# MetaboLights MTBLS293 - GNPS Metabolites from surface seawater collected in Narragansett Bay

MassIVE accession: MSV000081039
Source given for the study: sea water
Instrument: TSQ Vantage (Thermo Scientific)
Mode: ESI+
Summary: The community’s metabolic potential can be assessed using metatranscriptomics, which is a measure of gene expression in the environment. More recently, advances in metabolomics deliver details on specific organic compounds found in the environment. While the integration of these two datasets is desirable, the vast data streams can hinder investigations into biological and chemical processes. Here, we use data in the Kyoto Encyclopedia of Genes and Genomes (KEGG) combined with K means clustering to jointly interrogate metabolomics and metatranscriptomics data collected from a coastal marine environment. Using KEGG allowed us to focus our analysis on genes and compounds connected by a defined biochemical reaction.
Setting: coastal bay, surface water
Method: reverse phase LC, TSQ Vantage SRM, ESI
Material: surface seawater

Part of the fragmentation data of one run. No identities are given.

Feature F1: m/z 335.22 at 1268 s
217.08 61
222.78 62
263.12 112
267.19 61
281.26 101
293.46 218
299.19 484
300.17 62
306.93 62
317.12 999

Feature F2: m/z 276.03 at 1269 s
157.12 159
159.08 164
173.05 204
215.22 469
230.19 284
234.88 708
248.14 999
257.28 270
258.46 165
276.25 273

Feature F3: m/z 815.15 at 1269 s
462.54 529
687.50 373
756.62 259
768.75 66
779.15 522
815.28 999

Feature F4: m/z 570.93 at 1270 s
227.14 78
316.84 999
413.34 69
529.25 86
535.25 167
541.39 78
547.50 152
549.67 124
552.64 73
553.26 438

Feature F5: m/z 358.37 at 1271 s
106.00 16
290.02 13
313.16 31
314.36 30
316.88 98
340.33 493
341.32 58
358.41 999

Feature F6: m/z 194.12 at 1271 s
57.85 75
99.76 45
134.97 356
151.90 63
152.87 999
166.01 903
173.32 104
177.12 58
178.95 157
194.16 355

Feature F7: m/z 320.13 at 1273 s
105.08 76
136.96 76
237.09 166
264.24 134
274.34 110
278.12 117
302.31 772
303.24 134
310.86 86
320.19 999

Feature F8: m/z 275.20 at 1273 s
132.91 171
144.89 234
147.14 161
157.05 166
159.11 328
173.11 852
215.18 415
229.16 286
239.15 956
257.15 999

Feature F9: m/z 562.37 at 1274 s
317.29 393
344.16 445
351.35 367
393.37 323
455.26 579
475.02 389
491.25 324
509.20 999
527.18 393
553.42 459

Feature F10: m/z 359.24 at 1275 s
105.96 35
155.04 17
303.50 15
314.40 28
318.04 23
332.09 21
338.24 18
340.33 543
341.26 197
359.28 999

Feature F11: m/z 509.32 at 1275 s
299.10 97
311.50 63
317.21 130
363.27 91
379.12 70
385.09 156
448.87 77
455.09 114
473.25 260
491.25 999

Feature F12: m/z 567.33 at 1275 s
355.14 52
373.26 130
375.19 75
399.32 88
469.31 101
497.30 147
531.30 74
539.55 65
549.32 999
550.33 190

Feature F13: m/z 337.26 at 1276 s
103.09 83
175.13 55
252.10 32
277.03 33
291.48 77
301.24 36
308.04 55
319.21 999
320.25 114
337.29 118

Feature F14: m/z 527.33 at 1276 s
317.13 349
355.54 280
371.20 276
377.49 258
399.35 274
429.31 393
439.27 328
455.16 249
481.16 528
509.22 999

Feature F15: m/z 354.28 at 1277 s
102.94 571
104.02 156
174.93 999
175.89 345
295.23 43
313.41 36
324.42 88
336.81 224
337.75 216
354.41 54

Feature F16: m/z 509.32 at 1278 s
267.11 116
304.17 114
309.91 72
413.40 115
436.15 71
446.50 78
453.11 100
456.34 110
474.24 318
492.31 999

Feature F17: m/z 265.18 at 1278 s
134.97 578
153.19 52
163.15 73
185.01 421
190.99 975
209.05 999
219.13 246
228.97 75
237.15 69
247.11 405

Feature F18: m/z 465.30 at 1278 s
250.36 186
347.09 186
351.08 203
384.37 247
393.17 165
429.22 513
436.97 197
447.12 999
448.31 176
455.56 278

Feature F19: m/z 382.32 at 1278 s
174.90 759
310.21 60
324.91 63
337.07 122
340.26 55
341.09 197
354.47 64
364.19 188
365.13 158
382.31 999

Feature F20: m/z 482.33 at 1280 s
278.09 114
303.07 503
355.16 92
400.17 84
402.95 71
418.85 88
435.35 76
447.29 782
463.55 112
464.67 999

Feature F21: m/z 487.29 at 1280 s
185.15 57
202.94 145
259.15 236
325.30 174
406.20 84
441.11 108
451.18 60
469.13 240
478.54 75
487.19 999

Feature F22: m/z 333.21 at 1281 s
148.98 863
149.98 999
199.99 147
256.06 895
263.13 163
274.08 192
288.90 238
307.14 146
316.16 300
333.36 174

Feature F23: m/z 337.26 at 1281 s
103.83 182
160.95 308
174.87 185
176.08 214
256.30 237
258.85 169
310.33 226
319.22 178
320.22 999
321.30 503

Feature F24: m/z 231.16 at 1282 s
128.90 84
149.11 66
170.96 999
175.07 35
188.94 613
189.86 31
199.05 762
213.12 165
217.09 88
231.20 167

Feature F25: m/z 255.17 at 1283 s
87.87 432
135.12 140
140.92 93
169.15 102
197.08 964
199.10 175
211.07 698
212.12 119
213.16 698
237.07 999

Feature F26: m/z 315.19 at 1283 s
241.05 246
251.18 259
255.14 805
264.81 299
268.83 196
279.11 185
283.31 187
296.54 262
297.10 999
315.14 569

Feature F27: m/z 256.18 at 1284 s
87.91 306
197.18 334
198.10 999
211.06 336
212.08 539
213.09 307
214.12 809
214.91 566
238.02 618
256.23 414

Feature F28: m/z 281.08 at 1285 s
116.01 877
199.20 183
208.02 409
234.86 189
236.36 127
237.19 142
245.39 109
263.24 999
264.17 98
281.19 381

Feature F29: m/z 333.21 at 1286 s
134.98 227
149.07 999
181.24 276
240.79 229
255.13 519
295.38 215
296.46 302
315.20 873
316.10 214
333.09 347

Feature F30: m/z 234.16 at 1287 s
97.09 52
107.07 93
109.06 40
111.08 56
114.04 50
121.05 59
163.04 739
181.10 620
198.10 999
234.23 61

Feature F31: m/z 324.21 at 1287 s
154.77 45
251.13 27
267.09 24
268.07 306
269.08 999
279.02 31
289.19 23
297.13 23
305.20 26
307.30 62

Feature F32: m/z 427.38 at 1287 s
129.01 316
268.43 157
269.19 999
287.00 211
332.11 73
369.09 84
382.36 110
391.01 98
409.20 147
410.17 136

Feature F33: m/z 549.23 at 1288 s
213.12 104
231.18 147
305.05 66
323.29 377
388.33 43
491.70 43
503.48 83
512.95 75
531.22 999
549.63 56

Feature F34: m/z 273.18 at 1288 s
157.04 187
171.16 213
185.02 197
191.20 186
197.22 212
199.08 555
213.01 300
215.09 295
227.88 718
255.08 999

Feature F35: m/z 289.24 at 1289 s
106.85 110
132.90 149
144.66 122
203.00 415
220.91 323
228.99 124
247.91 279
253.11 102
271.22 999
289.15 362

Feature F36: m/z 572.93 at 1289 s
316.87 290
318.00 90
318.95 999
346.11 246
382.32 50
416.19 61
492.30 100
536.91 97
554.24 312
555.05 158

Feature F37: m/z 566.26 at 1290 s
213.13 183
323.18 465
394.17 140
398.30 134
444.97 118
494.44 145
531.26 999
548.37 363
549.11 610
551.58 117

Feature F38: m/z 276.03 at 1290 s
170.00 611
215.10 615
229.17 350
234.92 999
239.15 607
240.30 397
255.15 257
257.24 890
258.16 595
276.39 415

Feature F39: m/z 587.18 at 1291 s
229.15 149
246.98 113
287.11 935
357.03 189
361.06 855
407.09 102
527.09 999
551.10 216
568.41 167
569.02 768

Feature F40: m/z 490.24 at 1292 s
294.06 466
324.47 414
408.20 815
415.01 350
424.09 537
432.30 434
440.91 916
454.48 719
472.19 651
490.23 999

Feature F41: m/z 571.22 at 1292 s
293.19 62
316.90 999
317.87 71
341.30 45
344.74 55
345.28 718
511.14 91
525.24 41
552.59 104
553.17 715

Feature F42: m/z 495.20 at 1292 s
203.15 170
349.03 227
367.29 542
396.31 167
453.08 237
465.33 232
468.37 378
477.25 476
486.44 999
495.20 378

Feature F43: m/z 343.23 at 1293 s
185.05 82
211.19 59
213.15 56
243.12 54
255.16 69
257.34 45
265.30 47
307.08 267
325.19 999
343.19 62

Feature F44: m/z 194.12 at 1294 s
58.05 131
134.93 622
152.04 123
152.85 999
159.17 47
165.93 675
173.04 65
173.62 47
179.07 132
194.03 400

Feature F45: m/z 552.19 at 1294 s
303.24 309
323.55 254
359.57 211
373.77 563
469.20 203
493.66 663
506.08 284
533.29 999
534.11 489
534.65 707

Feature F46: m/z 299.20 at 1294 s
170.94 101
197.17 112
239.10 183
253.20 98
257.20 125
263.21 150
271.15 100
278.19 93
281.20 999
299.18 235

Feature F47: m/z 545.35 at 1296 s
239.44 500
331.29 291
366.07 430
401.55 217
447.62 303
477.59 276
499.11 243
500.12 447
516.82 462
527.09 999

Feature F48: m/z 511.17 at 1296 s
315.24 84
365.25 57
381.33 69
383.09 56
413.20 999
429.38 82
431.36 174
453.20 169
478.94 167
492.98 107

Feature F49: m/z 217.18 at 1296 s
147.20 185
157.09 483
161.22 175
171.23 214
174.95 267
175.93 351
184.97 503
199.05 999
202.12 143
217.11 613

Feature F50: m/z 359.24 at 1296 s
299.01 37
304.08 32
314.07 61
317.82 52
327.06 40
331.48 40
340.42 45
341.19 261
342.26 33
359.20 999

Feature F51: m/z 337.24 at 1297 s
318.75 25
319.26 999
320.20 142
337.19 239

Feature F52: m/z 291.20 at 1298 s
171.07 105
183.30 95
201.09 121
219.15 409
227.26 116
237.20 261
249.25 122
255.14 445
273.06 999
291.09 131

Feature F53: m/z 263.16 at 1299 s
158.97 141
161.00 187
176.06 109
181.26 131
207.13 412
216.91 692
221.12 207
234.96 120
245.14 999
263.13 245

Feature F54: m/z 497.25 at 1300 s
325.18 999
335.18 43
337.31 44
371.37 41
437.21 147
447.38 59
461.43 69
469.01 171
478.61 76
479.42 240

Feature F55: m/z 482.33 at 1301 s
238.34 201
303.00 999
338.97 127
383.49 166
400.25 135
418.11 381
441.00 170
454.32 187
464.32 236
464.95 639

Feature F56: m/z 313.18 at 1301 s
197.10 388
203.13 310
204.96 328
239.07 618
253.36 337
271.28 508
277.06 519
281.23 873
295.12 999
313.26 788

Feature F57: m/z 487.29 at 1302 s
351.92 96
361.16 113
400.89 80
419.09 87
421.83 158
426.98 153
445.82 144
468.59 95
469.37 263
487.36 999

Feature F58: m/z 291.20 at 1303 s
202.11 217
219.13 999
220.07 290
226.04 86
238.30 295
250.45 96
256.22 233
264.09 100
274.13 587
283.15 152

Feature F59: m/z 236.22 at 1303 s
149.04 85
179.15 71
180.04 260
181.14 46
190.24 51
194.97 48
218.04 85
219.19 999
222.30 60
236.03 369

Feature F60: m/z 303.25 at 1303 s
200.98 35
202.99 40
223.04 46
247.03 33
253.69 28
257.28 72
261.78 78
268.29 131
285.17 999
286.15 136
